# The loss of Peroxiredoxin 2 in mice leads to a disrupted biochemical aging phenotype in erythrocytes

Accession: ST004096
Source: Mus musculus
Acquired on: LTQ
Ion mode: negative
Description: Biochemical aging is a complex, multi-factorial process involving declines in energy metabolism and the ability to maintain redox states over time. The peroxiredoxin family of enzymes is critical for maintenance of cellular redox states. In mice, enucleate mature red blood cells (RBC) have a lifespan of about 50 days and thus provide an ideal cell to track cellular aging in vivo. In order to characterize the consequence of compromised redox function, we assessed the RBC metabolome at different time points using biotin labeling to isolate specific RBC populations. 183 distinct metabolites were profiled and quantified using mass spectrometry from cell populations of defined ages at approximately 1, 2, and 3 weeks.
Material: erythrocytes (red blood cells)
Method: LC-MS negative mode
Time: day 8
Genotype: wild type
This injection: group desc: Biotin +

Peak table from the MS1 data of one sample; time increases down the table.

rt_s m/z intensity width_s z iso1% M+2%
263 554.2 1.5e3 2 - - -
263 715.1 1.4e3 2 - - -
263 354.4 1.4e3 10 - - -
264 524.0 2.1e3 5 - - -
264 491.7 1.9e3 4 - - -
264 497.8 1.9e3 5 - - -
264 387.0 1.7e3 3 - - -
264 490.6 1.6e3 8 - - -
264 426.8 1.5e3 10 - - -
264 626.4 1.4e3 5 - - -
264 336.2 1.4e3 2 - - -
264 541.6 1.4e3 5 - - -
264 374.5 3.2e3 3 - - -
264 546.5 2.0e3 7 - - -
264 607.4 2.0e3 4 - - -
264 439.5 1.9e3 5 - - -
264 479.6 1.6e3 4 - - -
264 646.8 1.4e3 2 - - -
264 584.8 1.4e3 4 - - -
264 399.9 1.4e3 9 - - -
264 477.8 1.4e3 7 - - -
264 491.1 1.3e3 6 - - -
265 374.7 5.5e3 3 - - -
265 272.7 4.3e3 4 - - -
265 224.1 2.2e3 4 - - -
265 346.9 1.6e3 7 - - -
265 487.9 1.6e3 10 - - -
265 406.4 1.5e3 3 - - -
265 480.6 1.3e3 10 - - -
265 446.8 2.8e3 4 - - -
265 673.2 2.7e3 2 - - -
265 524.4 2.7e3 5 - - -
265 252.1 1.8e3 8 - - -
265 302.3 1.7e3 6 - - -
265 368.9 1.7e3 4 - - -
265 618.5 1.6e3 4 - - -
265 478.9 1.6e3 7 - - -
265 824.9 1.4e3 5 - - -
266 330.7 3.3e3 4 - - -
266 328.4 2.9e3 6 - - -
266 273.0 2.7e3 4 - - -
266 335.5 2.2e3 3 - - -
266 412.6 1.8e3 4 - - -
266 605.3 1.8e3 6 - - -
266 388.7 1.7e3 5 - - -
266 638.6 1.6e3 3 - - -
266 370.0 1.6e3 1 - - -
266 560.6 1.5e3 9 - - -
266 612.4 1.4e3 7 - - -
266 431.8 1.4e3 13 - - -
266 688.9 1.4e3 5 - - -
266 572.6 1.3e3 3 - - -
266 371.3 1.3e3 7 - - -
266 206.2 4.3e3 4 - - -
266 578.4 2.7e3 3 - - -
266 460.6 2.1e3 7 - - -
266 436.8 1.8e3 10 - - -
266 402.8 1.7e3 8 - - -
266 303.4 1.6e3 5 - - -
266 377.0 1.5e3 2 - - -
266 450.9 1.4e3 2 - - -
266 352.9 1.4e3 3 - - -
266 496.4 1.3e3 8 - - -
267 258.4 2.5e3 4 - - -
267 704.5 1.7e3 2 - - -
267 429.8 1.6e3 6 - - -
267 451.9 1.3e3 3 - - -
267 257.2 6.5e3 3 - - -
267 339.1 2.5e3 3 - - -
267 462.6 2.3e3 3 - - -
267 404.7 2.0e3 5 - - -
267 515.0 1.9e3 5 - - -
267 468.5 1.7e3 14 - - -
267 446.3 1.6e3 7 - - -
268 251.0 8.1e3 4 - - -
268 348.0 5.1e3 2 - - -
268 300.7 3.1e3 4 - - -
268 363.1 2.9e3 11 - - -
268 216.3 2.7e3 12 - - -
268 331.7 2.1e3 5 - - -
268 348.9 2.0e3 8 - - -
268 347.4 1.9e3 4 - - -
268 456.5 1.9e3 7 - - -
268 443.6 1.8e3 3 - - -
268 513.7 1.5e3 7 - - -
268 350.0 1.5e3 11 - - -
268 510.1 1.4e3 6 - - -
268 671.1 1.4e3 4 - - -
268 546.0 1.4e3 2 - - -
268 433.7 1.4e3 5 - - -
268 239.1 9.0e3 3 1 27 -
268 262.3 3.7e3 3 - - -
268 327.3 2.8e3 22 - - -
268 362.2 2.1e3 5 - - -
268 384.9 1.9e3 22 - - -
268 235.1 1.8e3 10 - - -
268 461.4 1.8e3 3 - - -
268 625.4 1.7e3 3 - - -
268 441.6 1.7e3 11 - - -
268 263.2 1.7e3 5 - - -
